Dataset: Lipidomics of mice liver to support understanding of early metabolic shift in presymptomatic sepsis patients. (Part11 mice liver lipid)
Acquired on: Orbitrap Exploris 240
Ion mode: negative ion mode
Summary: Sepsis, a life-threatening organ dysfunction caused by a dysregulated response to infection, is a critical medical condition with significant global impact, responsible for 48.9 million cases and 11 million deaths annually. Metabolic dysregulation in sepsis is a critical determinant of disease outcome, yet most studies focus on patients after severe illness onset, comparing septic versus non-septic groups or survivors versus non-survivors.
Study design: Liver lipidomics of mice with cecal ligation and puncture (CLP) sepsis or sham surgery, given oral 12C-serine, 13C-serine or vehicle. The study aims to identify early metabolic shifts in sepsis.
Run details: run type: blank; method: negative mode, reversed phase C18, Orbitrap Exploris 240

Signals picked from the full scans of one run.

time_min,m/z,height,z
0.50,216.781,6.0e4,-
0.53,257.819,1.8e5,-
0.53,390.871,7.4e4,-
0.54,228.846,1.9e5,-
0.54,242.852,1.7e5,-
0.54,242.898,1.6e5,-
0.54,230.843,1.2e5,-
0.54,219.950,1.1e5,-
0.54,231.932,1.0e5,-
0.55,214.849,5.2e5,-
0.55,222.856,7.7e4,-
0.55,224.856,7.1e4,-
0.56,776.814,9.8e4,-
0.56,333.938,7.9e4,-
0.56,436.877,7.9e4,-
0.56,367.906,6.5e4,-
0.56,435.894,5.4e4,-
0.57,248.960,1.1e6,1
0.57,298.943,9.5e5,-
0.57,316.948,9.2e5,-
0.57,378.918,8.5e5,-
0.57,514.893,6.1e5,1
0.57,310.931,5.6e5,1
0.57,582.880,5.6e5,1
0.57,452.922,5.4e5,-
0.57,384.935,5.4e5,-
0.57,520.910,5.4e5,-
0.57,446.906,5.3e5,1
0.57,588.897,4.5e5,-
0.57,650.868,4.5e5,-
0.57,718.855,3.4e5,-
0.57,712.838,2.4e5,-
0.57,786.842,2.1e5,-
0.57,306.919,1.7e5,-
0.57,362.941,1.6e5,-
0.57,238.932,1.6e5,-
0.57,780.826,1.5e5,-
0.57,848.813,1.2e5,-
0.57,294.953,1.2e5,-
0.57,640.839,1.2e5,-
0.57,572.851,1.1e5,-
0.57,666.841,1.0e5,-
0.57,708.827,1.0e5,-
0.57,368.889,1.0e5,-
0.57,504.864,1.0e5,-
0.57,254.917,9.6e4,-
0.57,656.827,9.4e4,-
0.57,374.906,9.4e4,-
0.57,402.885,9.4e4,-
0.57,442.894,9.0e4,-
0.57,588.838,7.8e4,-
0.57,860.784,7.8e4,-
0.57,598.855,7.2e4,-
0.57,394.891,6.7e4,-
0.57,724.811,6.6e4,-
0.57,322.904,6.2e4,-
0.57,734.828,6.0e4,-
0.57,308.916,6.0e4,-
0.57,396.891,5.9e4,-
0.57,696.860,5.6e4,-
0.57,458.880,5.6e4,-
0.57,844.803,5.4e4,-
0.58,576.863,3.3e5,1
0.58,644.851,2.6e5,1
0.58,226.966,1.2e5,1
0.58,279.011,6.6e4,-
0.58,792.796,6.6e4,-
0.58,628.873,5.9e4,-
0.58,770.798,5.9e4,-
0.58,702.810,5.5e4,-
0.59,508.876,2.8e5,1
0.59,706.821,1.2e5,-
0.59,774.808,7.6e4,-
0.59,566.835,6.9e4,-
0.59,634.822,6.3e4,-
0.59,660.824,5.5e4,-
0.61,282.989,1.2e5,-
0.61,582.820,6.2e4,-
0.61,384.875,6.0e4,-
0.61,492.898,5.4e4,-
0.61,728.812,5.3e4,-
0.64,311.002,7.3e4,-
0.65,281.010,2.5e5,-
0.65,357.008,1.8e5,-
0.65,242.176,5.7e4,-
0.68,378.858,9.1e4,-
0.70,385.021,1.8e5,1
0.71,431.027,7.4e4,-
0.71,297.047,7.2e4,-
0.74,234.761,1.0e5,-
0.75,355.028,1.5e6,1
0.75,373.953,2.4e5,1
0.75,363.924,1.1e5,-
0.75,383.982,1.0e5,-
0.75,365.921,7.3e4,-
0.76,230.766,7.3e4,-
0.76,768.791,6.1e4,-
0.77,232.764,1.2e5,-
0.77,265.148,8.5e4,-
0.77,440.828,5.8e4,-
0.78,293.176,1.5e6,1
0.78,236.105,3.8e5,-
0.78,409.145,2.3e5,-
0.78,221.155,1.9e5,-
0.78,361.163,1.1e5,-
0.78,491.121,7.0e4,-
0.78,423.134,6.9e4,-
0.78,381.150,5.9e4,-
0.80,310.870,1.2e5,-
0.81,459.040,1.2e5,1
0.81,401.034,9.5e4,-
0.87,429.047,1.1e6,1
0.87,437.943,9.3e4,-
0.87,439.940,7.2e4,-
0.87,560.819,6.8e4,-
0.87,458.001,6.8e4,-
0.88,447.972,1.9e5,1
0.91,700.804,9.3e4,-
0.92,210.950,1.1e6,-
0.94,228.960,1.6e5,-
0.97,586.820,7.4e4,-
0.98,233.154,8.6e4,-
0.98,533.058,7.8e4,1
0.99,502.859,2.8e5,1
0.99,644.789,5.9e4,-
0.99,257.955,5.7e4,-
1.00,429.047,2.4e5,-
1.03,304.914,1.2e6,-
1.03,308.935,6.3e4,-
1.04,418.894,8.3e4,-
1.05,280.941,5.6e4,-
1.06,503.066,1.1e6,1
1.07,570.846,2.1e5,-
1.07,521.991,1.6e5,1
1.07,511.962,9.8e4,-
1.07,513.959,9.2e4,1
1.08,508.816,6.8e4,-
1.10,492.831,6.0e4,-
1.12,632.817,1.3e5,1
1.13,296.882,6.9e4,-
1.14,294.885,1.7e5,-
1.15,434.872,2.8e5,-
1.15,564.830,8.6e4,-
1.18,576.804,6.9e4,-
1.21,607.077,6.2e4,1
1.24,308.907,8.1e4,-
1.38,254.957,1.4e5,-
1.38,563.033,6.2e4,-
1.39,256.955,9.5e5,-
1.39,212.911,6.2e4,-
1.40,573.390,1.1e6,1
1.40,577.085,1.0e6,1
1.40,204.974,1.9e5,-
1.40,585.981,1.3e5,1
1.40,596.009,1.3e5,1
1.40,641.378,1.0e5,-
1.40,572.384,5.8e4,-
1.41,703.348,6.1e4,-
1.44,460.875,6.5e4,-
1.47,485.338,2.4e5,1
1.54,520.832,6.0e4,-
1.54,706.759,5.8e4,-
1.56,681.296,1.1e5,1
1.62,410.898,6.3e4,-
1.64,219.175,1.5e5,1
1.66,486.882,7.4e4,-
1.86,200.859,6.5e4,-
1.87,225.897,8.4e4,-
1.94,200.859,1.1e5,-
1.99,321.904,1.2e5,-
2.00,651.103,6.8e5,1
2.00,659.999,1.1e5,1
2.00,670.029,7.9e4,1
2.06,328.880,5.4e4,-
2.10,654.808,5.7e4,-
2.11,200.859,1.7e5,-
2.11,239.949,7.0e4,-
2.16,322.887,7.9e4,-
2.34,229.874,9.4e4,-
2.54,218.817,6.4e4,-
2.54,518.833,5.6e4,-
2.84,200.859,7.9e4,-
2.85,313.054,7.2e4,-
2.87,320.886,7.6e4,-
2.90,734.018,1.2e5,1
2.91,725.122,4.9e5,1
2.91,313.078,9.9e4,1
2.91,744.047,7.5e4,1
3.02,467.190,5.3e4,-
3.03,418.071,9.0e4,-
3.03,416.074,8.0e4,-
3.04,200.859,1.1e5,-
3.13,482.166,7.7e4,-
3.13,518.142,6.8e4,-
3.13,342.051,5.3e4,-
3.14,520.139,6.8e4,-
3.19,494.245,1.3e5,1
3.21,362.934,5.8e4,-
3.36,682.078,6.7e4,1
3.38,681.078,8.6e4,-
